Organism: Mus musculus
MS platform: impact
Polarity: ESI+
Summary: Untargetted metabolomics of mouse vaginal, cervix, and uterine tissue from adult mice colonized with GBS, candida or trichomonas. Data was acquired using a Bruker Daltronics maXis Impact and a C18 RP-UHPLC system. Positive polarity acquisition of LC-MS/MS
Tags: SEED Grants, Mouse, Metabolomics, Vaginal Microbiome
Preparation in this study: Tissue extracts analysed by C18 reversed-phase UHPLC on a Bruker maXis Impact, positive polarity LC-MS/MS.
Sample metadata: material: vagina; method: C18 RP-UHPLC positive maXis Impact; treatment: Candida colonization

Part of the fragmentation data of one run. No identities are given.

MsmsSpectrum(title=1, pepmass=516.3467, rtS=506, data=[
    (495.322, 1),
    (495.823, 1),
    (513.334, 1),
    (513.844, 1),
    (514.309, 1),
    (516.346, 100)
])

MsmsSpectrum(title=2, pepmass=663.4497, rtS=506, data=[
    (99.080, 1),
    (117.090, 1),
    (157.123, 2),
    (184.073, 1),
    (353.233, 1),
    (381.299, 1),
    (660.368, 1),
    (660.448, 2),
    (661.456, 3),
    (663.449, 100)
])

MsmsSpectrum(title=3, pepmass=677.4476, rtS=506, data=[
    (117.091, 1),
    (157.122, 2),
    (184.073, 1),
    (371.240, 1),
    (641.436, 3),
    (641.937, 3),
    (642.440, 1),
    (674.421, 1),
    (675.398, 2),
    (677.447, 100)
])

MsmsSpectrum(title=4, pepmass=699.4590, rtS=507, data=[
    (157.122, 1),
    (184.073, 2),
    (663.448, 1),
    (663.954, 1),
    (695.747, 4),
    (696.082, 6),
    (696.415, 5),
    (696.753, 2),
    (697.449, 2),
    (699.459, 100)
])

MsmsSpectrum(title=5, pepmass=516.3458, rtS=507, data=[
    (495.322, 1),
    (495.824, 1),
    (513.334, 1),
    (516.346, 100)
])

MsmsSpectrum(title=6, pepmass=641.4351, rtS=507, data=[
    (117.091, 1),
    (639.392, 1),
    (641.436, 100)
])

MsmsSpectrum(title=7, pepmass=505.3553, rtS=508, data=[
    (99.080, 35),
    (115.075, 22),
    (157.122, 100),
    (215.165, 12),
    (295.187, 23),
    (353.230, 27),
    (371.239, 40),
    (429.284, 36),
    (469.312, 14),
    (487.322, 19)
])

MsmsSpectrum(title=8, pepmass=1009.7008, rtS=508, data=[
    (157.122, 1),
    (1009.703, 100)
])

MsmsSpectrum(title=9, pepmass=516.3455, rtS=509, data=[
    (495.323, 1),
    (495.823, 1),
    (513.337, 1),
    (516.346, 100)
])

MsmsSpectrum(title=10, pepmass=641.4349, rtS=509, data=[
    (639.396, 1),
    (641.436, 100)
])

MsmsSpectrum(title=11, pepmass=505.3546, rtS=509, data=[
    (99.081, 27),
    (115.075, 25),
    (157.122, 100),
    (295.187, 20),
    (353.229, 30),
    (371.239, 37),
    (411.269, 16),
    (429.282, 38),
    (469.313, 12),
    (487.322, 22)
])

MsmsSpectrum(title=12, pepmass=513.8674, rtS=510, data=[
    (99.081, 8),
    (115.074, 7),
    (157.122, 28),
    (203.112, 8),
    (307.145, 6),
    (371.242, 8),
    (429.283, 9),
    (495.323, 100),
    (495.825, 49),
    (496.323, 12)
])

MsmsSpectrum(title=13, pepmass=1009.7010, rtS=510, data=[
    (157.122, 1),
    (1009.701, 100)
])

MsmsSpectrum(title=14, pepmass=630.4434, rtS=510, data=[
    (117.091, 100),
    (175.132, 54),
    (233.172, 31),
    (313.198, 24),
    (389.249, 38),
    (429.281, 18),
    (447.292, 43),
    (505.334, 32),
    (563.375, 22),
    (621.418, 18)
])

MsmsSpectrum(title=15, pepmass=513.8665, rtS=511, data=[
    (115.075, 9),
    (157.122, 28),
    (158.125, 7),
    (203.112, 6),
    (347.170, 6),
    (371.239, 12),
    (429.281, 7),
    (495.322, 100),
    (495.824, 42),
    (496.326, 13)
])

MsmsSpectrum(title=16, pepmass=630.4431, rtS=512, data=[
    (117.090, 100),
    (175.131, 49),
    (233.174, 32),
    (313.197, 25),
    (331.206, 27),
    (371.239, 24),
    (389.250, 59),
    (447.291, 57),
    (505.333, 33),
    (563.376, 31)
])

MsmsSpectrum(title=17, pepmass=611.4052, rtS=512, data=[
    (157.123, 1),
    (184.074, 1),
    (561.361, 1),
    (590.384, 1),
    (590.880, 1),
    (608.405, 1),
    (609.390, 1),
    (611.406, 100)
])

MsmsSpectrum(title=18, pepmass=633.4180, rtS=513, data=[
    (117.091, 12),
    (175.132, 7),
    (313.197, 4),
    (371.240, 3),
    (389.249, 8),
    (447.291, 8),
    (505.333, 6),
    (563.375, 5),
    (621.416, 4),
    (633.419, 100)
])

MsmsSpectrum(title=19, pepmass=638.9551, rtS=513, data=[
    (117.091, 52),
    (175.132, 34),
    (389.249, 35),
    (635.414, 88),
    (635.746, 100),
    (636.078, 68),
    (636.376, 45),
    (636.708, 100),
    (637.042, 81),
    (637.375, 56)
])

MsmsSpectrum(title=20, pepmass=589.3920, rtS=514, data=[
    (157.121, 1),
    (568.369, 1),
    (568.872, 1),
    (589.392, 100)
])

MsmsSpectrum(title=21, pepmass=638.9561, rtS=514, data=[
    (175.130, 42),
    (447.289, 35),
    (635.413, 55),
    (635.744, 89),
    (636.033, 35),
    (636.079, 72),
    (636.370, 46),
    (636.705, 90),
    (637.044, 100),
    (637.375, 73)
])

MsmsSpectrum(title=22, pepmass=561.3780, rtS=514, data=[
    (101.061, 1),
    (343.191, 1),
    (423.338, 1),
    (506.363, 1),
    (558.023, 1),
    (559.371, 1),
    (561.378, 100)
])

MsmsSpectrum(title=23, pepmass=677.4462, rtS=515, data=[
    (641.433, 63),
    (641.935, 41),
    (642.435, 15),
    (642.940, 6),
    (674.095, 7),
    (674.423, 12),
    (674.760, 6),
    (675.444, 12),
    (675.735, 8),
    (677.444, 100)
])

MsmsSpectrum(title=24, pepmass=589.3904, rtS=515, data=[
    (101.059, 1),
    (157.121, 1),
    (568.365, 1),
    (568.874, 1),
    (586.038, 1),
    (586.377, 1),
    (586.710, 1),
    (587.380, 1),
    (589.391, 100)
])

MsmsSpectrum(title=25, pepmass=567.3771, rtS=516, data=[
    (157.121, 1),
    (478.325, 1),
    (546.351, 1),
    (546.856, 1),
    (564.370, 1),
    (567.378, 100)
])

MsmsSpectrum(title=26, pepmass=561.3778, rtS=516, data=[
    (115.074, 1),
    (157.119, 1),
    (184.072, 1),
    (233.174, 1),
    (331.217, 1),
    (341.233, 1),
    (423.342, 1),
    (478.327, 1),
    (559.356, 1),
    (561.378, 100)
])

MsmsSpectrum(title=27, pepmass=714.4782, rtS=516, data=[
    (117.089, 1),
    (157.121, 3),
    (184.071, 8),
    (710.942, 3),
    (711.171, 1),
    (711.452, 4),
    (711.938, 1),
    (712.467, 1),
    (712.802, 3),
    (714.480, 100)
])

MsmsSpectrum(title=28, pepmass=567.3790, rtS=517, data=[
    (157.120, 1),
    (478.329, 1),
    (546.357, 1),
    (546.860, 1),
    (567.379, 100)
])

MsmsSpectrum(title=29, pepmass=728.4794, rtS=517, data=[
    (157.122, 2),
    (184.072, 30),
    (692.468, 3),
    (692.972, 3),
    (725.100, 2),
    (725.433, 2),
    (725.684, 1),
    (725.765, 1),
    (726.418, 1),
    (728.480, 100)
])

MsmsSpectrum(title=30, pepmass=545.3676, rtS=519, data=[
    (157.122, 1),
    (524.345, 1),
    (524.846, 1),
    (545.368, 100)
])

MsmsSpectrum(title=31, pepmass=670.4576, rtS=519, data=[
    (175.131, 1),
    (668.445, 1),
    (670.457, 100)
])

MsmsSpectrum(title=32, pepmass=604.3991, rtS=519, data=[
    (101.060, 2),
    (567.380, 3),
    (567.883, 2),
    (568.382, 1),
    (600.720, 1),
    (601.055, 6),
    (601.390, 5),
    (601.721, 2),
    (602.056, 1),
    (604.400, 100)
])

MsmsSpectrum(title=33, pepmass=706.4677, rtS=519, data=[
    (157.121, 2),
    (184.073, 3),
    (670.457, 12),
    (670.959, 10),
    (671.461, 4),
    (684.451, 2),
    (703.424, 1),
    (704.433, 1),
    (704.756, 2),
    (706.469, 100)
])

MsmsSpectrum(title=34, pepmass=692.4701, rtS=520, data=[
    (117.090, 1),
    (157.122, 2),
    (175.133, 1),
    (689.441, 2),
    (689.497, 4),
    (690.086, 3),
    (690.417, 3),
    (690.497, 2),
    (690.755, 2),
    (692.471, 100)
])

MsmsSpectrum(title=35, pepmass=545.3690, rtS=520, data=[
    (524.346, 1),
    (524.847, 1),
    (545.369, 100)
])

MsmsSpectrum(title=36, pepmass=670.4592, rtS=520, data=[
    (117.091, 1),
    (670.459, 100)
])

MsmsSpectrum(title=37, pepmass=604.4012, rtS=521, data=[
    (101.060, 2),
    (567.381, 3),
    (567.885, 2),
    (568.386, 1),
    (600.722, 2),
    (601.058, 9),
    (601.390, 7),
    (601.726, 3),
    (602.055, 1),
    (604.401, 100)
])

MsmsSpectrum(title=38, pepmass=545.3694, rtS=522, data=[
    (524.346, 1),
    (524.847, 1),
    (545.370, 100)
])

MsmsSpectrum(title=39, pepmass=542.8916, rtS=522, data=[
    (99.081, 11),
    (115.075, 7),
    (157.122, 30),
    (215.164, 6),
    (371.241, 7),
    (429.287, 8),
    (524.345, 100),
    (524.847, 53),
    (525.349, 9)
])

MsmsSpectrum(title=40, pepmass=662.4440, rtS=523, data=[
    (117.091, 9),
    (175.133, 6),
    (233.175, 3),
    (313.201, 3),
    (389.252, 4),
    (447.295, 4),
    (505.338, 3),
    (563.381, 3),
    (621.421, 2),
    (662.445, 100)
])

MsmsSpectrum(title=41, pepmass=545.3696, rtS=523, data=[
    (524.347, 1),
    (524.847, 1),
    (545.370, 100)
])

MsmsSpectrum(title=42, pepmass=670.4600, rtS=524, data=[
    (669.445, 1),
    (669.770, 1),
    (669.953, 1),
    (670.460, 100),
    (670.740, 1)
])

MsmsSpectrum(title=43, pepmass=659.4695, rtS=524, data=[
    (117.091, 100),
    (175.133, 75),
    (233.176, 36),
    (389.252, 44),
    (447.296, 40),
    (505.336, 33),
    (563.378, 30),
    (656.060, 34),
    (656.395, 46),
    (656.728, 27)
])

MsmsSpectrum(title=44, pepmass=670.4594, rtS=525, data=[
    (669.452, 2),
    (669.955, 1),
    (670.460, 100)
])

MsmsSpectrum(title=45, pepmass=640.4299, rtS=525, data=[
    (157.122, 1),
    (619.408, 1),
    (619.911, 1),
    (640.430, 100)
])

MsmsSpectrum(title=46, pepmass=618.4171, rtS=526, data=[
    (393.972, 1),
    (475.994, 2),
    (477.992, 2),
    (540.008, 6),
    (558.019, 2),
    (597.396, 1),
    (615.402, 1),
    (615.738, 1),
    (616.073, 1),
    (618.418, 100)
])

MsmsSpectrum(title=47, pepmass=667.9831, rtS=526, data=[
    (117.091, 52),
    (175.134, 34),
    (389.251, 35),
    (447.294, 29),
    (664.434, 100),
    (664.766, 68),
    (665.093, 44),
    (665.419, 27),
    (666.152, 34),
    (666.408, 48)
])

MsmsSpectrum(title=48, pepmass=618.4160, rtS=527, data=[
    (413.977, 1),
    (455.990, 1),
    (475.992, 1),
    (477.988, 2),
    (540.007, 5),
    (558.016, 2),
    (597.396, 1),
    (615.401, 1),
    (615.732, 1),
    (618.416, 100)
])

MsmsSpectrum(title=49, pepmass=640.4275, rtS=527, data=[
    (117.091, 1),
    (157.121, 1),
    (619.407, 1),
    (619.907, 1),
    (620.404, 1),
    (640.429, 100)
])

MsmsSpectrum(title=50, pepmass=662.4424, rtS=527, data=[
    (117.091, 21),
    (175.132, 11),
    (233.174, 7),
    (331.208, 7),
    (389.252, 15),
    (447.292, 16),
    (505.337, 15),
    (563.375, 10),
    (621.420, 8),
    (662.442, 100)
])

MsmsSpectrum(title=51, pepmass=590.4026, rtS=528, data=[
    (117.091, 1),
    (131.107, 1),
    (184.072, 1),
    (506.356, 1),
    (545.369, 1),
    (587.047, 1),
    (587.396, 1),
    (588.391, 1),
    (588.432, 1),
    (590.403, 100)
])

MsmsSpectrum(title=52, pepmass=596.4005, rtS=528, data=[
    (157.124, 1),
    (575.378, 1),
    (575.882, 1),
    (596.400, 100)
])

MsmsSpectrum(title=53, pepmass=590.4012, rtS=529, data=[
    (73.066, 1),
    (131.104, 1),
    (157.124, 1),
    (184.075, 1),
    (506.356, 1),
    (587.056, 2),
    (587.383, 1),
    (590.401, 100)
])

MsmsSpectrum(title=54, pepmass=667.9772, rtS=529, data=[
    (619.399, 41),
    (633.420, 59),
    (664.426, 100),
    (664.758, 72),
    (665.098, 45),
    (665.407, 41),
    (665.494, 81),
    (665.732, 57),
    (666.070, 59),
    (666.402, 89)
])

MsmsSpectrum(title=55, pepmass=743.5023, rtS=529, data=[
    (157.121, 2),
    (184.073, 56),
    (713.473, 2),
    (718.472, 3),
    (719.766, 3),
    (720.093, 2),
    (739.960, 3),
    (740.456, 3),
    (741.435, 2),
    (743.503, 100)
])

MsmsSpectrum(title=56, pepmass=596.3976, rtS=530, data=[
    (157.121, 1),
    (575.374, 1),
    (575.877, 1),
    (594.383, 1),
    (596.398, 100)
])

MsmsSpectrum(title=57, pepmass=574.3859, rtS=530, data=[
    (157.120, 1),
    (553.369, 1),
    (571.368, 2),
    (571.703, 1),
    (572.036, 1),
    (572.373, 1),
    (574.386, 100)
])

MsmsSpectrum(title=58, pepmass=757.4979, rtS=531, data=[
    (86.096, 2),
    (124.999, 2),
    (146.980, 6),
    (184.072, 100),
    (185.075, 5),
    (551.500, 2),
    (573.484, 3),
    (697.475, 4),
    (753.785, 1),
    (757.499, 33)
])

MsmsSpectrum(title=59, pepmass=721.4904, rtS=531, data=[
    (184.071, 8),
    (717.803, 2),
    (717.931, 1),
    (718.133, 7),
    (718.465, 9),
    (718.799, 4),
    (719.132, 3),
    (719.428, 11),
    (719.766, 12),
    (721.489, 100)
])

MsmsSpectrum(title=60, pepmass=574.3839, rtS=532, data=[
    (553.362, 1),
    (553.865, 1),
    (574.384, 100)
])

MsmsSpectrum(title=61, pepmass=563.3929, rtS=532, data=[
    (99.078, 26),
    (115.075, 19),
    (157.121, 100),
    (215.162, 13),
    (295.187, 15),
    (353.226, 15),
    (371.236, 27),
    (429.277, 24),
    (487.321, 15),
    (561.364, 13)
])

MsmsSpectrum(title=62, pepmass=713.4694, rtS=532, data=[
    (117.092, 2),
    (157.120, 1),
    (184.071, 1),
    (688.775, 1),
    (710.166, 1),
    (710.425, 2),
    (710.681, 1),
    (710.930, 1),
    (711.480, 1),
    (713.470, 100)
])

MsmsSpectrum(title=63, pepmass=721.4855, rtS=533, data=[
    (184.071, 8),
    (691.458, 2),
    (717.801, 3),
    (718.134, 5),
    (718.463, 6),
    (718.794, 3),
    (719.138, 1),
    (719.431, 5),
    (719.765, 6),
    (721.486, 100)
])

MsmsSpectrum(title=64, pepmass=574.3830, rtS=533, data=[
    (553.361, 1),
    (553.862, 1),
    (574.383, 100)
])

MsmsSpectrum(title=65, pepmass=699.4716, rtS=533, data=[
    (117.090, 1),
    (699.472, 100)
])

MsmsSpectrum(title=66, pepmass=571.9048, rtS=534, data=[
    (99.079, 9),
    (157.121, 44),
    (371.236, 8),
    (429.278, 8),
    (553.359, 100),
    (553.861, 49),
    (554.362, 14),
    (568.383, 10),
    (568.885, 14),
    (569.385, 7)
])

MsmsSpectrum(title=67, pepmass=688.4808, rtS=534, data=[
    (117.089, 100),
    (175.131, 54),
    (233.172, 32),
    (389.247, 20),
    (447.289, 18),
    (505.331, 19),
    (684.950, 17),
    (685.457, 48),
    (686.452, 50),
    (686.950, 21)
])

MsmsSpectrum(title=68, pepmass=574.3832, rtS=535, data=[
    (553.360, 1),
    (553.862, 1),
    (574.383, 100)
])

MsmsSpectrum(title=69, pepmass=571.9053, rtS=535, data=[
    (99.079, 10),
    (157.121, 37),
    (215.163, 8),
    (353.228, 6),
    (371.238, 8),
    (429.279, 8),
    (553.359, 100),
    (553.862, 53),
    (554.363, 16),
    (568.887, 9)
])

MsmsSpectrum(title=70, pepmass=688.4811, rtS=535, data=[
    (117.090, 90),
    (157.119, 20),
    (175.130, 76),
    (233.172, 42),
    (389.246, 30),
    (447.287, 30),
    (684.950, 28),
    (685.458, 100),
    (686.454, 58),
    (686.950, 23)
])

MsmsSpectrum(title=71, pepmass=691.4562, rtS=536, data=[
    (117.090, 11),
    (175.131, 8),
    (233.172, 3),
    (389.248, 3),
    (447.290, 3),
    (505.329, 3),
    (688.777, 4),
    (689.113, 6),
    (689.445, 5),
    (691.457, 100)
])

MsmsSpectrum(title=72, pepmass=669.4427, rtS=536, data=[
    (157.121, 1),
    (317.206, 1),
    (619.402, 1),
    (648.419, 1),
    (666.396, 1),
    (666.493, 6),
    (666.645, 1),
    (667.446, 1),
    (667.496, 2),
    (669.444, 100)
])

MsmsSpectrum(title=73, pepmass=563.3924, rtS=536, data=[
    (99.079, 31),
    (115.074, 19),
    (157.121, 100),
    (295.185, 16),
    (353.227, 22),
    (371.237, 30),
    (429.279, 30),
    (487.320, 15),
    (561.364, 34),
    (561.694, 16)
])

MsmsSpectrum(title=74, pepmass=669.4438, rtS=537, data=[
    (157.121, 1),
    (317.204, 1),
    (648.423, 1),
    (665.892, 1),
    (666.143, 1),
    (666.402, 1),
    (666.493, 4),
    (667.448, 1),
    (667.494, 2),
    (669.444, 100)
])

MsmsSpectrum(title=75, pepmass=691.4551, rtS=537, data=[
    (117.090, 11),
    (175.131, 8),
    (233.172, 4),
    (313.196, 4),
    (389.247, 5),
    (447.289, 5),
    (505.331, 5),
    (689.116, 4),
    (689.488, 5),
    (691.458, 100)
])

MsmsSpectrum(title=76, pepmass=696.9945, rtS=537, data=[
    (117.090, 68),
    (175.130, 60),
    (233.172, 32),
    (693.457, 58),
    (693.503, 33),
    (694.080, 60),
    (694.412, 100),
    (694.745, 72),
    (695.078, 41),
    (695.421, 45)
])

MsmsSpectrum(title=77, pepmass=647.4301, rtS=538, data=[
    (157.120, 1),
    (626.403, 1),
    (626.909, 1),
    (644.405, 1),
    (644.751, 9),
    (645.086, 9),
    (645.419, 7),
    (645.752, 3),
    (647.431, 100)
])

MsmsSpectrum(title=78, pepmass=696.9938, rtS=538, data=[
    (117.090, 43),
    (175.131, 42),
    (233.172, 23),
    (389.246, 24),
    (693.456, 45),
    (694.074, 67),
    (694.412, 100),
    (694.745, 92),
    (695.080, 76),
    (695.415, 47)
])

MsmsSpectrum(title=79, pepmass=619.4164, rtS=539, data=[
    (393.967, 3),
    (415.968, 2),
    (455.982, 3),
    (475.989, 3),
    (477.984, 6),
    (540.002, 14),
    (558.014, 5),
    (616.068, 4),
    (616.404, 2),
    (619.417, 100)
])

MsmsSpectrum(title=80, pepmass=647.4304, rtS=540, data=[
    (99.080, 1),
    (101.058, 1),
    (157.122, 1),
    (626.405, 1),
    (644.385, 1),
    (644.751, 7),
    (645.086, 8),
    (645.422, 5),
    (645.756, 2),
    (647.431, 100)
])

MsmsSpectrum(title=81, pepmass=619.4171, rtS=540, data=[
    (393.968, 2),
    (415.968, 2),
    (455.983, 2),
    (475.990, 3),
    (477.984, 6),
    (540.002, 15),
    (558.014, 5),
    (616.070, 6),
    (616.407, 4),
    (619.418, 100)
])

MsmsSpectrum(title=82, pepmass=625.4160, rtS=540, data=[
    (393.968, 2),
    (455.982, 2),
    (475.988, 2),
    (477.984, 3),
    (540.002, 8),
    (541.006, 2),
    (558.012, 4),
    (622.024, 68),
    (623.027, 16),
    (625.417, 100)
])

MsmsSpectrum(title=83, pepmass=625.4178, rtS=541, data=[
    (157.122, 1),
    (393.967, 1),
    (475.988, 1),
    (477.985, 2),
    (540.001, 5),
    (558.011, 2),
    (604.393, 1),
    (622.024, 46),
    (623.028, 10),
    (625.418, 100)
])

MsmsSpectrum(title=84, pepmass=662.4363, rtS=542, data=[
    (101.058, 3),
    (625.420, 2),
    (625.923, 2),
    (626.426, 1),
    (639.408, 1),
    (659.426, 3),
    (659.765, 3),
    (660.095, 2),
    (660.434, 1),
    (662.437, 100)
])

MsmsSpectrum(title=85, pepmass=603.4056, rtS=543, data=[
    (157.120, 1),
    (582.383, 1),
    (600.387, 1),
    (600.725, 5),
    (601.061, 6),
    (601.394, 4),
    (601.726, 1),
    (603.406, 100)
])

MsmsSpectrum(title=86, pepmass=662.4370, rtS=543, data=[
    (101.059, 2),
    (625.420, 4),
    (625.920, 2),
    (626.422, 1),
    (639.410, 1),
    (639.744, 1),
    (659.424, 1),
    (659.761, 1),
    (660.430, 1),
    (662.437, 100)
])

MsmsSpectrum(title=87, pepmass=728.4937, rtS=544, data=[
    (117.090, 1),
    (175.130, 1),
    (184.072, 5),
    (698.468, 1),
    (699.471, 1),
    (724.761, 1),
    (725.435, 1),
    (726.480, 1),
    (726.976, 1),
    (728.494, 100)
])

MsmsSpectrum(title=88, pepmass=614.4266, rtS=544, data=[
    (99.079, 26),
    (157.121, 100),
    (215.164, 15),
    (264.266, 14),
    (295.187, 16),
    (371.236, 16),
    (429.281, 22),
    (611.059, 44),
    (611.392, 46),
    (612.401, 25)
])

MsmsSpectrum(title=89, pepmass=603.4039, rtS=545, data=[
    (157.121, 1),
    (582.381, 1),
    (582.882, 1),
    (600.726, 1),
    (601.058, 1),
    (601.393, 1),
    (603.404, 100)
])

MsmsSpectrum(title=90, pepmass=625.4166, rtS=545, data=[
    (157.120, 1),
    (393.965, 1),
    (475.990, 1),
    (477.984, 1),
    (540.001, 2),
    (558.013, 1),
    (604.396, 1),
    (622.023, 23),
    (623.026, 5),
    (625.417, 100)
])

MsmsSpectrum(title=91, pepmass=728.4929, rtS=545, data=[
    (117.090, 1),
    (175.131, 1),
    (184.071, 2),
    (728.493, 100)
])

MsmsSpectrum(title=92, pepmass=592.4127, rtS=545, data=[
    (99.079, 23),
    (115.073, 15),
    (157.120, 100),
    (215.162, 14),
    (295.186, 14),
    (353.226, 13),
    (371.237, 21),
    (411.268, 10),
    (429.279, 23),
    (487.321, 16)
])

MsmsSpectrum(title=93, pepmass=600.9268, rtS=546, data=[
    (99.080, 13),
    (157.120, 58),
    (215.160, 12),
    (429.276, 12),
    (582.381, 100),
    (582.882, 52),
    (583.384, 20),
    (597.403, 33),
    (597.904, 39),
    (598.404, 18)
])

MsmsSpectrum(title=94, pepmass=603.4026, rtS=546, data=[
    (157.120, 1),
    (582.380, 1),
    (582.882, 1),
    (603.403, 100)
])

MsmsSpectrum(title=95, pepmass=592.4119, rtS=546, data=[
    (99.079, 24),
    (115.074, 17),
    (157.120, 100),
    (158.124, 11),
    (215.161, 15),
    (295.184, 14),
    (353.225, 17),
    (371.236, 25),
    (429.277, 28),
    (487.319, 14)
])

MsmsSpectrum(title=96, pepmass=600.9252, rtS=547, data=[
    (99.080, 12),
    (157.120, 49),
    (215.161, 10),
    (371.234, 9),
    (429.277, 10),
    (582.379, 100),
    (582.881, 66),
    (583.382, 17),
    (597.401, 12),
    (597.902, 21)
])

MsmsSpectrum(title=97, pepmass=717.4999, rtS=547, data=[
    (117.089, 100),
    (175.131, 96),
    (184.071, 85),
    (233.171, 41),
    (389.246, 33),
    (447.289, 40),
    (713.967, 47),
    (714.088, 66),
    (714.432, 53),
    (714.470, 48)
])

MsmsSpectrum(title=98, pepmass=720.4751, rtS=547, data=[
    (117.090, 9),
    (175.130, 7),
    (184.071, 6),
    (233.172, 4),
    (447.288, 2),
    (717.453, 5),
    (717.790, 7),
    (718.123, 4),
    (718.773, 3),
    (720.476, 100)
])

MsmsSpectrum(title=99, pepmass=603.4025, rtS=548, data=[
    (582.379, 1),
    (582.880, 1),
    (603.402, 100)
])

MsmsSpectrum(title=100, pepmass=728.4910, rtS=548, data=[
    (117.089, 1),
    (184.071, 1),
    (728.491, 100)
])

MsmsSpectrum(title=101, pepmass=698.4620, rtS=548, data=[
    (157.120, 2),
    (311.288, 1),
    (360.321, 1),
    (673.774, 1),
    (679.109, 1),
    (695.159, 1),
    (695.420, 2),
    (695.664, 1),
    (695.920, 1),
    (698.463, 100)
])

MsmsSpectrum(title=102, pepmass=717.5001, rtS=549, data=[
    (117.089, 100),
    (175.131, 67),
    (184.070, 44),
    (233.172, 37),
    (389.247, 30),
    (447.289, 37),
    (713.971, 61),
    (714.092, 51),
    (714.427, 79),
    (714.759, 33)
])

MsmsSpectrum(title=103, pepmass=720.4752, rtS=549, data=[
    (117.089, 12),
    (175.131, 8),
    (184.070, 5),
    (233.172, 6),
    (389.247, 5),
    (447.286, 5),
    (717.454, 7),
    (717.791, 6),
    (718.126, 4),
    (720.475, 100)
])

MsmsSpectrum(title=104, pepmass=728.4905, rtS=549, data=[
    (117.090, 1),
    (184.071, 1),
    (728.491, 100)
])

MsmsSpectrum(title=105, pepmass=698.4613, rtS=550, data=[
    (157.120, 2),
    (311.291, 1),
    (360.317, 2),
    (673.432, 1),
    (673.770, 1),
    (674.101, 1),
    (695.417, 2),
    (695.668, 1),
    (696.416, 1),
    (698.462, 100)
])

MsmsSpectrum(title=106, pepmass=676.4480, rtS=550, data=[
    (157.120, 1),
    (184.070, 4),
    (655.427, 1),
    (673.151, 1),
    (673.433, 11),
    (673.770, 9),
    (674.104, 7),
    (674.438, 3),
    (674.767, 1),
    (676.450, 100)
])

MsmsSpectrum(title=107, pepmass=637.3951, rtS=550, data=[
    (603.402, 100),
    (603.904, 70),
    (604.406, 28),
    (604.906, 6),
    (611.389, 2),
    (634.408, 2),
    (634.744, 21),
    (635.081, 22),
    (635.412, 13),
    (635.747, 6)
])

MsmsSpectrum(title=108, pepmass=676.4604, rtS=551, data=[
    (157.122, 1),
    (184.074, 4),
    (673.163, 1),
    (673.444, 10),
    (673.779, 10),
    (673.923, 1),
    (674.112, 6),
    (674.450, 3),
    (674.777, 1),
    (676.460, 100)
])

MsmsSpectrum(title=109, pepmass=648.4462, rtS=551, data=[
    (131.108, 1),
    (603.410, 1),
    (603.915, 1),
    (644.754, 1),
    (645.088, 1),
    (645.423, 1),
    (645.470, 1),
    (646.417, 1),
    (646.896, 2),
    (648.447, 100)
])

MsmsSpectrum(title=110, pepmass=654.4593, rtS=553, data=[
    (157.124, 1),
    (633.436, 1),
    (634.770, 1),
    (635.102, 1),
    (635.428, 1),
    (651.165, 1),
    (651.420, 1),
    (652.441, 1),
    (654.459, 100)
])

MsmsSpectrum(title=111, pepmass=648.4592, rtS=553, data=[
    (131.108, 1),
    (624.761, 1),
    (644.768, 1),
    (645.102, 2),
    (645.416, 1),
    (645.485, 1),
    (646.198, 1),
    (646.446, 1),
    (646.903, 3),
    (648.459, 100)
])

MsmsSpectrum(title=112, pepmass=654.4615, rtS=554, data=[
    (157.127, 1),
    (633.436, 1),
    (633.939, 1),
    (654.462, 100)
])

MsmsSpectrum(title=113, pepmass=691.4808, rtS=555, data=[
    (101.062, 2),
    (654.461, 4),
    (654.965, 3),
    (655.464, 2),
    (688.133, 3),
    (688.465, 4),
    (688.800, 3),
    (689.136, 2),
    (689.457, 1),
    (691.482, 100)
])

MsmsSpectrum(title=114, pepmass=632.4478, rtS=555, data=[
    (157.127, 1),
    (611.421, 1),
    (611.927, 1),
    (629.426, 5),
    (629.762, 5),
    (630.095, 3),
    (630.433, 2),
    (630.764, 1),
    (632.448, 100)
])

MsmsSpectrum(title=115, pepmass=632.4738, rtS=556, data=[
    (157.133, 1),
    (611.449, 1),
    (611.951, 1),
    (629.453, 3),
    (629.787, 3),
    (630.121, 2),
    (630.457, 1),
    (632.475, 100)
])

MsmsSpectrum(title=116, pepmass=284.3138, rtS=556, data=[
    (70.071, 4),
    (83.092, 6),
    (84.085, 4),
    (95.093, 5),
    (97.108, 5),
    (98.103, 3),
    (126.138, 3),
    (266.303, 13),
    (284.314, 100)
])

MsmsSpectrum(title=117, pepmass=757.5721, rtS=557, data=[
    (86.102, 1),
    (125.008, 1),
    (146.991, 6),
    (184.085, 77),
    (185.089, 3),
    (551.543, 3),
    (573.525, 3),
    (697.529, 4),
    (698.530, 1),
    (757.573, 100)
])

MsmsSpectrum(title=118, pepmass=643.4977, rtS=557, data=[
    (99.087, 31),
    (157.133, 100),
    (353.250, 23),
    (371.266, 28),
    (620.118, 31),
    (620.458, 34),
    (640.125, 25),
    (640.459, 71),
    (640.959, 49),
    (641.462, 41)
])
